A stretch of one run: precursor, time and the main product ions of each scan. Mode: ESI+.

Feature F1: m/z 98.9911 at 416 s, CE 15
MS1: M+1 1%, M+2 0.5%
71.390 44 / 80.903 100 / 82.663 62

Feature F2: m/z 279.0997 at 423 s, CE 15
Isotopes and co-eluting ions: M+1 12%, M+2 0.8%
105.082 6 / 123.014 9 / 127.072 13 / 128.077 22 / 129.942 10 / 131.097 8 / 132.975 15 / 151.978 7 / 157.118 8 / 171.047 6 / 173.063 7 / 201.057 100 / 202.061 42 / 203.780 9 / 203.902 14 / 254.928 7 / 262.800 20 / 279.098 39

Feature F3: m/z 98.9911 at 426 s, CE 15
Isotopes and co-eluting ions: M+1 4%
57.070 44 / 59.812 25 / 61.828 24 / 79.935 29 / 86.875 100

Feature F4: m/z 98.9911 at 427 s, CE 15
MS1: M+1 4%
60.158 100

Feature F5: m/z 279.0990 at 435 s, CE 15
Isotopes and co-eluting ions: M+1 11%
115.071 4 / 132.908 7 / 133.033 5 / 138.107 8 / 153.082 6 / 159.190 9 / 171.047 19 / 173.066 8 / 174.074 11 / 184.054 5 / 184.236 5 / 201.057 100 / 202.059 8 / 202.065 9 / 203.061 6 / 255.126 13 / 275.912 7 / 279.100 40

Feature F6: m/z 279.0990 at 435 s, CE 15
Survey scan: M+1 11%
95.021 7 / 104.949 6 / 129.083 5 / 154.093 7 / 171.051 25 / 173.069 10 / 183.053 5 / 201.058 100 / 202.061 11 / 268.195 5 / 279.099 50

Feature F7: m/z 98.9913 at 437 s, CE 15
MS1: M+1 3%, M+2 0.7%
51.304 24 / 58.663 36 / 66.469 31 / 75.767 100 / 86.291 29 / 87.102 30 / 94.617 72

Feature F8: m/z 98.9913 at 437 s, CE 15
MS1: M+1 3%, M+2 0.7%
55.002 100 / 71.503 75

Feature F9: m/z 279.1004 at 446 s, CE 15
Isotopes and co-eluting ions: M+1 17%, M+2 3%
82.867 5 / 123.015 7 / 128.080 4 / 129.082 4 / 132.082 5 / 152.855 5 / 154.091 8 / 172.147 5 / 173.064 16 / 186.037 4 / 201.059 100 / 202.064 19 / 216.913 5 / 221.175 6 / 225.018 4 / 264.082 12 / 279.101 34

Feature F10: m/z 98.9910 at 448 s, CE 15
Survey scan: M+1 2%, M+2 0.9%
72.944 80 / 76.981 82 / 79.883 77 / 83.936 100

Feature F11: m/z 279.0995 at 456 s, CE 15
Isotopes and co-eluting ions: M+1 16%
64.909 9 / 90.869 7 / 128.079 8 / 129.164 7 / 150.963 9 / 177.153 10 / 201.057 100 / 202.067 6 / 208.052 8 / 219.066 10 / 231.979 13 / 239.743 26 / 241.041 9 / 243.915 7 / 250.165 10 / 254.074 7 / 261.869 22 / 279.101 75

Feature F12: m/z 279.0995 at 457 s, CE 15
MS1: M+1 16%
69.005 25 / 114.946 7 / 116.131 11 / 128.078 38 / 134.874 11 / 144.941 7 / 154.094 16 / 163.090 6 / 171.048 9 / 173.062 6 / 183.053 17 / 201.053 47 / 201.058 100 / 202.066 23 / 205.873 10 / 215.801 7 / 242.038 22 / 279.098 94

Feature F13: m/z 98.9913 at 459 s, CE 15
54.050 31 / 55.069 31 / 62.918 71 / 70.963 100

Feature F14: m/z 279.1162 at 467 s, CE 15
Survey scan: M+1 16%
95.027 16 / 102.067 23 / 128.087 11 / 145.071 5 / 146.100 6 / 154.102 15 / 158.006 6 / 171.056 8 / 171.061 8 / 172.063 8 / 173.073 6 / 183.058 5 / 183.132 6 / 201.071 100 / 202.074 8 / 209.160 15 / 256.112 10 / 279.116 71

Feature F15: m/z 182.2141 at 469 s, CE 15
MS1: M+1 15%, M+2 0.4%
58.913 45 / 61.903 59 / 75.916 23 / 77.932 27 / 78.020 19 / 79.065 44 / 79.953 41 / 83.055 56 / 116.974 56 / 133.885 26 / 136.872 33 / 139.000 100 / 151.100 38 / 162.053 38 / 174.090 21 / 178.095 19 / 182.214 68

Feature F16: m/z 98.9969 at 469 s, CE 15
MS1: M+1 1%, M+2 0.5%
50.105 17 / 52.841 38 / 79.146 100

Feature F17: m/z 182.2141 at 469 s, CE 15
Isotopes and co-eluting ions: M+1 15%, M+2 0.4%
85.032 23 / 93.958 29 / 98.996 23 / 100.135 24 / 102.989 19 / 151.044 15 / 154.045 100 / 182.213 36

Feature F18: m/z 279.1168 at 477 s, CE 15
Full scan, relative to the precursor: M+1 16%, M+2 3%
54.997 22 / 69.014 55 / 128.084 35 / 148.069 46 / 156.104 25 / 171.057 28 / 171.124 26 / 173.076 29 / 184.206 47 / 185.110 23 / 191.178 20 / 201.066 83 / 201.072 100 / 202.072 30 / 209.846 22 / 242.005 27 / 262.138 36 / 279.119 64

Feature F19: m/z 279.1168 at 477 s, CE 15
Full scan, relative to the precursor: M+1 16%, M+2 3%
95.026 4 / 128.083 12 / 129.095 7 / 133.045 16 / 148.063 7 / 152.085 14 / 173.077 6 / 174.073 7 / 184.064 5 / 201.071 100 / 202.073 64 / 219.079 11 / 223.015 5 / 228.201 6 / 252.715 16 / 266.151 9 / 273.918 28 / 279.118 64

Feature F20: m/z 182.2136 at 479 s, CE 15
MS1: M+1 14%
51.937 12 / 56.033 8 / 57.968 8 / 67.914 45 / 70.909 8 / 84.051 31 / 98.997 15 / 100.131 8 / 112.070 14 / 117.005 29 / 136.019 8 / 137.851 15 / 138.056 21 / 141.132 20 / 158.063 18 / 159.932 12 / 169.058 100 / 174.924 9

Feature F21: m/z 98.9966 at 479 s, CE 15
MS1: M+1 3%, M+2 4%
64.968 59 / 72.100 100 / 87.961 30 / 92.409 67

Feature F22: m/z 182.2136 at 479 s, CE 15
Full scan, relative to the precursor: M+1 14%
71.365 100 / 98.999 59 / 109.937 55 / 122.027 33

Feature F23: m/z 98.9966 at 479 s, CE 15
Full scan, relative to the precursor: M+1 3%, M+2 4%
74.468 43 / 92.949 50 / 94.778 100

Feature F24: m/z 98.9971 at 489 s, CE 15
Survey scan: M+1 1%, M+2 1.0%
52.008 90 / 57.027 27 / 63.055 63 / 80.929 32 / 81.884 60 / 88.087 35 / 89.045 100

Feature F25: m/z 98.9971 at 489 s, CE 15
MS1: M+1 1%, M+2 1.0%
70.353 45 / 74.116 67 / 96.869 100

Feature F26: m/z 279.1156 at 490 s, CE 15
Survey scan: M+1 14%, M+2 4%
129.094 4 / 146.083 5 / 152.088 9 / 172.060 8 / 173.072 5 / 173.075 12 / 175.121 7 / 183.061 5 / 195.966 17 / 201.070 100 / 202.075 6 / 204.094 6 / 208.966 6 / 222.231 17 / 222.895 14 / 254.048 15 / 279.116 10

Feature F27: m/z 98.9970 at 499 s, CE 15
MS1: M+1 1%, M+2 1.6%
51.681 100 / 64.033 32 / 65.836 75 / 83.674 56 / 89.717 34 / 95.456 25

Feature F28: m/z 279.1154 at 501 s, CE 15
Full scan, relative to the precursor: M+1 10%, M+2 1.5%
61.020 45 / 76.919 65 / 84.938 72 / 119.098 44 / 132.995 50 / 146.877 68 / 162.822 48 / 173.074 43 / 182.143 100 / 189.844 47 / 201.069 66 / 201.074 68 / 202.074 63 / 215.255 52 / 216.980 50 / 225.202 63 / 265.288 69 / 279.115 88

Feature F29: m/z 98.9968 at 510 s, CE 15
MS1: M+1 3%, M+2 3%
79.906 54 / 81.896 54 / 95.000 100

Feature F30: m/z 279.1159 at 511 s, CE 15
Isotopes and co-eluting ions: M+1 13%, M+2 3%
56.961 33 / 85.948 62 / 89.086 34 / 101.867 32 / 119.021 36 / 120.093 31 / 120.950 31 / 160.097 44 / 171.021 36 / 201.066 40 / 201.072 100 / 202.076 27 / 212.157 43 / 239.124 35 / 242.961 29 / 273.881 35 / 279.112 36 / 279.117 65

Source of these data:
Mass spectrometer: Waters SYNAPT G2-S
